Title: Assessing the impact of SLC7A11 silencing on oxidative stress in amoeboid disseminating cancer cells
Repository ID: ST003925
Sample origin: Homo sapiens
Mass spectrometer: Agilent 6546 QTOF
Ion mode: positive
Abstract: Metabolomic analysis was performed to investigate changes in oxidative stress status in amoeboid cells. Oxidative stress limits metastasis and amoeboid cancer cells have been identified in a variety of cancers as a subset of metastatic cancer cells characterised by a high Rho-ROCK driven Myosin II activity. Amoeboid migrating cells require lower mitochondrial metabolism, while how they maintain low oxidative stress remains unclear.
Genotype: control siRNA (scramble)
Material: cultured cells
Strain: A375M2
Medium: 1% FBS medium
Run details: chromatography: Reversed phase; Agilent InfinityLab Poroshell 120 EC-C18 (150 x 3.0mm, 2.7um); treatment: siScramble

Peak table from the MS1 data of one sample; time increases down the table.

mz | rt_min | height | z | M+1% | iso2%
975.056 | 11.07 | 7.2e3 | - | - | -
1030.615 | 11.07 | 6.7e3 | - | - | -
1014.894 | 11.07 | 6.0e3 | - | - | -
971.982 | 11.09 | 1.1e4 | - | - | -
1024.626 | 11.09 | 9.2e3 | - | - | -
1024.609 | 11.09 | 9.0e3 | - | - | -
970.636 | 11.09 | 8.0e3 | - | - | -
922.207 | 11.09 | 7.6e3 | - | - | -
1084.766 | 11.09 | 7.3e3 | - | - | -
922.349 | 11.09 | 7.2e3 | - | - | -
1024.781 | 11.09 | 7.1e3 | - | - | -
971.845 | 11.09 | 6.5e3 | - | - | -
922.112 | 11.09 | 6.2e3 | - | - | -
970.484 | 11.09 | 6.1e3 | - | - | -
922.002 | 11.10 | 1.2e4 | - | - | -
1084.591 | 11.10 | 9.2e3 | - | - | -
1024.567 | 11.10 | 9.2e3 | - | - | -
970.798 | 11.10 | 8.9e3 | - | - | -
1084.941 | 11.10 | 8.9e3 | - | - | -
1024.730 | 11.10 | 8.4e3 | - | - | -
972.110 | 11.10 | 8.3e3 | - | - | -
922.060 | 11.10 | 7.7e3 | - | - | -
1024.336 | 11.10 | 7.6e3 | - | - | -
970.586 | 11.10 | 7.5e3 | - | - | -
1085.004 | 11.10 | 7.3e3 | - | - | -
1084.819 | 11.10 | 6.8e3 | - | - | -
975.475 | 11.10 | 6.2e3 | - | - | -
1048.500 | 11.10 | 5.9e3 | - | - | -
974.846 | 11.10 | 5.9e3 | - | - | -
1024.506 | 11.12 | 9.5e3 | - | - | -
1024.452 | 11.12 | 9.2e3 | - | - | -
970.739 | 11.12 | 8.9e3 | - | - | -
1014.827 | 11.12 | 7.7e3 | - | - | -
1015.059 | 11.12 | 7.6e3 | - | - | -
1024.374 | 11.12 | 6.3e3 | - | - | -
972.232 | 11.12 | 6.0e3 | - | - | -
970.531 | 11.14 | 8.5e3 | - | - | -
970.693 | 11.14 | 7.7e3 | - | - | -
109.942 | 11.14 | 7.2e3 | - | - | -
879.722 | 11.14 | 6.6e3 | - | - | -
